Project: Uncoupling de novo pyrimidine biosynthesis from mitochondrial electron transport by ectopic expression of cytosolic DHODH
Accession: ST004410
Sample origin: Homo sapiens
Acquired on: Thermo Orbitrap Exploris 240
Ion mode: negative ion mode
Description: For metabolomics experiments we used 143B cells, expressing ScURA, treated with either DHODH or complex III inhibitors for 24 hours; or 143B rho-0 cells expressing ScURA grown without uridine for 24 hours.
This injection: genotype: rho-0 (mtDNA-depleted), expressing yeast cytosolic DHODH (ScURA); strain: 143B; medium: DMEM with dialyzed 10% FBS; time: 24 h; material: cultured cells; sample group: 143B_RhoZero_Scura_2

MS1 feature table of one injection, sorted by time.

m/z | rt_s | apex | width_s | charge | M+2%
199.000 | 119 | 3.1e5 | 34 | - | -
88.040 | 120 | 8.5e4 | 12 | - | -
228.932 | 121 | 1.3e5 | 7 | - | -
102.064 | 121 | 1.3e5 | 11 | - | -
240.085 | 122 | 1.3e5 | 4 | - | -
217.083 | 122 | 1.0e5 | 8 | - | -
237.134 | 124 | 1.6e5 | 23 | - | -
60.999 | 125 | 5.1e5 | 5 | - | -
166.994 | 125 | 1.9e5 | 16 | - | -
236.093 | 125 | 1.6e5 | 15 | - | -
187.018 | 126 | 2.2e5 | 20 | - | -
184.961 | 127 | 2.6e5 | 26 | - | -
75.010 | 128 | 7.2e5 | 11 | - | -
75.011 | 128 | 3.2e5 | 5 | - | -
75.018 | 129 | 1.7e5 | 17 | - | -
108.996 | 129 | 1.6e5 | 16 | - | -
213.150 | 129 | 1.3e5 | 10 | - | -
223.028 | 129 | 1.1e5 | 12 | - | -
74.991 | 130 | 1.1e5 | 6 | - | -
269.249 | 131 | 2.2e5 | 24 | - | -
185.155 | 132 | 1.5e5 | 11 | - | -
98.949 | 133 | 6.1e5 | 7 | - | -
89.043 | 133 | 2.5e5 | 37 | - | -
157.087 | 134 | 1.7e5 | 14 | - | -
226.864 | 134 | 4.3e5 | 8 | - | -
143.108 | 134 | 2.2e5 | 23 | - | -
75.011 | 134 | 1.9e5 | 16 | - | -
197.097 | 135 | 9.9e4 | 9 | - | -
76.013 | 136 | 1.6e5 | 9 | - | -
285.271 | 137 | 1.3e5 | 14 | - | -
162.982 | 140 | 2.3e5 | 22 | - | -
293.176 | 141 | 5.1e5 | 20 | - | -
157.123 | 141 | 4.9e5 | 13 | - | -
68.996 | 141 | 2.0e5 | 10 | - | -
844.571 | 142 | 1.5e5 | 19 | - | -
60.982 | 142 | 1.3e5 | 10 | - | -
61.005 | 143 | 1.3e5 | 10 | - | -
185.155 | 144 | 1.8e5 | 12 | - | -
108.996 | 144 | 1.5e5 | 8 | - | -
299.026 | 144 | 8.6e4 | 7 | - | -
818.555 | 145 | 4.2e5 | 30 | - | -
847.589 | 145 | 3.6e5 | 10 | - | -
221.155 | 145 | 2.6e5 | 37 | - | -
103.999 | 145 | 1.8e5 | 32 | - | -
723.516 | 145 | 1.7e5 | 16 | - | -
792.539 | 146 | 8.1e5 | 28 | - | -
239.140 | 146 | 6.3e5 | 14 | - | -
162.903 | 146 | 2.3e5 | 4 | - | -
197.097 | 146 | 1.1e5 | 7 | - | -
115.076 | 147 | 3.7e5 | 10 | - | -
115.004 | 147 | 3.5e5 | 22 | - | -
98.967 | 147 | 2.4e5 | 8 | - | -
154.087 | 148 | 2.2e5 | 16 | - | -
848.599 | 148 | 1.9e5 | 9 | - | -
297.153 | 148 | 1.7e5 | 7 | - | -
116.929 | 148 | 1.5e5 | 17 | - | -
129.019 | 148 | 1.5e5 | 7 | - | -
195.033 | 148 | 1.4e5 | 8 | - | -
821.574 | 149 | 6.3e5 | 17 | 1 | -
311.169 | 149 | 3.9e5 | 11 | - | -
766.541 | 149 | 2.1e5 | 7 | - | -
157.087 | 149 | 1.8e5 | 17 | - | -
242.176 | 149 | 1.3e5 | 7 | - | -
317.139 | 149 | 1.2e5 | 9 | - | -
846.586 | 149 | 6.0e5 | 11 | - | -
325.184 | 149 | 5.6e5 | 9 | - | -
235.121 | 149 | 4.9e5 | 24 | - | -
763.561 | 149 | 3.6e5 | 6 | 1 | -
819.558 | 149 | 2.4e5 | 26 | - | -
806.591 | 149 | 2.0e5 | 24 | - | -
806.555 | 149 | 1.5e5 | 15 | - | -
192.083 | 150 | 4.5e5 | 4 | - | -
260.129 | 150 | 2.1e5 | 4 | - | -
748.528 | 150 | 1.7e5 | 7 | - | -
204.124 | 151 | 1.3e6 | 4 | - | -
309.171 | 151 | 4.7e5 | 3 | - | -
448.364 | 151 | 3.7e5 | 6 | - | -
223.028 | 151 | 2.1e5 | 6 | - | -
209.618 | 151 | 1.7e5 | 4 | - | -
113.024 | 151 | 1.1e5 | 6 | - | -
87.045 | 152 | 1.1e6 | 4 | - | -
179.065 | 152 | 1.1e6 | 4 | - | -
129.056 | 152 | 1.1e6 | 4 | - | -
454.317 | 152 | 8.7e5 | 7 | - | -
85.030 | 152 | 8.3e5 | 5 | - | -
186.064 | 152 | 7.8e5 | 3 | - | -
226.552 | 152 | 5.4e5 | 3 | - | -
187.109 | 152 | 5.1e5 | 4 | - | -
187.098 | 152 | 4.2e5 | 6 | - | -
171.066 | 152 | 3.8e5 | 5 | - | -
143.071 | 152 | 3.8e5 | 6 | - | -
185.082 | 152 | 3.5e5 | 7 | - | -
131.071 | 152 | 1.9e5 | 11 | - | -
166.994 | 152 | 1.7e5 | 18 | - | -
187.061 | 152 | 1.6e5 | 11 | - | -
129.092 | 152 | 1.4e5 | 9 | - | -
80.965 | 153 | 5.3e5 | 7 | - | -
172.098 | 153 | 4.0e5 | 5 | - | -
61.000 | 154 | 6.2e5 | 8 | - | -
201.088 | 154 | 4.5e5 | 7 | - | -
254.698 | 154 | 3.1e5 | 5 | - | -
237.134 | 154 | 1.3e5 | 7 | - | -
426.285 | 155 | 1.1e6 | 35 | - | -
158.082 | 155 | 7.4e5 | 8 | - | -
178.903 | 155 | 1.7e5 | 21 | - | -
455.320 | 156 | 2.6e5 | 16 | - | -
185.118 | 157 | 2.4e5 | 13 | - | -
185.155 | 157 | 1.6e5 | 7 | - | -
61.000 | 158 | 5.6e5 | 5 | - | -
427.289 | 158 | 4.1e5 | 19 | - | -
167.058 | 158 | 1.6e5 | 5 | - | -
285.271 | 158 | 1.2e5 | 6 | - | -
162.982 | 159 | 1.7e5 | 4 | - | -
60.995 | 160 | 8.8e5 | 5 | - | -
60.987 | 160 | 5.8e5 | 7 | - | -
103.999 | 162 | 1.5e5 | 16 | - | -
252.088 | 162 | 1.1e6 | 7 | - | -
61.000 | 162 | 5.7e5 | 6 | - | -
318.029 | 162 | 2.4e5 | 7 | - | -
60.981 | 162 | 2.4e5 | 17 | - | -
821.574 | 162 | 2.3e5 | 15 | - | -
311.169 | 162 | 2.0e5 | 11 | - | -
60.986 | 163 | 5.4e5 | 5 | - | -
60.009 | 163 | 2.9e5 | 19 | - | -
171.066 | 163 | 1.6e5 | 11 | - | -
240.085 | 165 | 1.2e6 | 17 | - | -
115.004 | 165 | 2.0e5 | 8 | - | -
334.097 | 165 | 1.0e5 | 7 | - | -
226.865 | 166 | 2.9e5 | 7 | - | -
200.002 | 166 | 1.8e5 | 7 | - | -
143.071 | 166 | 1.8e5 | 15 | - | -
213.150 | 166 | 1.2e5 | 10 | - | -
281.099 | 167 | 1.1e6 | 17 | - | -
429.191 | 167 | 6.6e5 | 14 | - | -
471.198 | 167 | 2.3e5 | 7 | - | -
102.064 | 167 | 1.5e5 | 10 | - | -
88.040 | 168 | 7.8e5 | 11 | - | -
700.288 | 168 | 2.1e5 | 5 | - | -
218.098 | 169 | 3.2e5 | 7 | - | -
303.081 | 169 | 2.7e5 | 19 | - | -
185.012 | 169 | 2.5e5 | 10 | - | -
456.234 | 170 | 3.0e5 | 20 | - | -
522.220 | 170 | 2.4e5 | 10 | - | -
60.981 | 170 | 2.0e5 | 24 | - | -
199.134 | 170 | 1.6e5 | 29 | - | -
241.089 | 170 | 1.4e5 | 7 | - | -
116.929 | 170 | 1.3e5 | 9 | - | -
481.177 | 171 | 2.5e5 | 13 | - | -
316.080 | 171 | 2.2e5 | 9 | - | -
157.087 | 171 | 1.8e5 | 22 | - | -
219.101 | 171 | 1.7e5 | 10 | - | -
98.967 | 172 | 1.4e5 | 8 | - | -
259.120 | 173 | 8.2e5 | 15 | - | -
130.051 | 173 | 4.4e5 | 10 | - | -
262.067 | 174 | 3.6e5 | 20 | - | -
143.108 | 174 | 1.9e5 | 26 | - | -
61.000 | 175 | 6.1e5 | 8 | - | -
238.128 | 176 | 1.3e5 | 13 | - | -
115.076 | 177 | 1.7e5 | 28 | - | -
89.043 | 177 | 1.7e5 | 32 | - | -
269.248 | 177 | 2.2e5 | 9 | - | -
409.182 | 177 | 1.8e5 | 16 | - | -
144.030 | 177 | 1.4e5 | 10 | - | -
60.986 | 179 | 6.7e5 | 5 | - | -
60.968 | 179 | 1.7e5 | 10 | - | -
89.021 | 181 | 4.5e5 | 28 | - | -
115.004 | 181 | 1.8e5 | 20 | - | -
166.994 | 182 | 1.8e5 | 13 | - | -
100.986 | 183 | 2.7e5 | 19 | - | -
199.000 | 183 | 2.6e5 | 31 | - | -
146.046 | 183 | 2.4e5 | 14 | - | -
216.088 | 183 | 1.8e5 | 11 | - | -
305.172 | 184 | 4.7e5 | 10 | - | -
235.121 | 184 | 2.1e5 | 9 | - | -
238.128 | 184 | 1.9e5 | 8 | - | -
212.054 | 184 | 1.4e5 | 10 | - | -
793.543 | 185 | 1.6e5 | 7 | - | -
215.129 | 185 | 1.5e5 | 13 | - | -
191.075 | 187 | 2.8e5 | 13 | - | -
226.864 | 188 | 4.4e5 | 12 | - | -
84.951 | 188 | 2.5e5 | 8 | - | -
237.134 | 189 | 1.8e5 | 14 | - | -
82.954 | 190 | 5.9e5 | 7 | - | -
185.082 | 190 | 1.7e5 | 8 | - | -
143.071 | 190 | 1.6e5 | 15 | - | -
96.970 | 191 | 3.8e5 | 49 | - | -
307.112 | 191 | 3.0e5 | 14 | - | -
325.184 | 191 | 2.3e5 | 22 | - | -
169.098 | 191 | 2.1e5 | 19 | - | -
178.903 | 191 | 1.6e5 | 10 | - | -
131.071 | 191 | 1.6e5 | 12 | - | -
160.062 | 194 | 3.0e5 | 9 | - | -
311.169 | 194 | 2.5e5 | 10 | - | -
226.862 | 196 | 6.4e5 | 35 | - | -
100.986 | 196 | 3.3e5 | 17 | - | -
182.964 | 197 | 6.8e5 | 125 | - | -
170.997 | 198 | 1.2e5 | 6 | - | -
293.176 | 200 | 2.8e5 | 46 | - | -
84.009 | 200 | 2.7e5 | 12 | - | -
115.004 | 200 | 1.7e5 | 6 | - | -
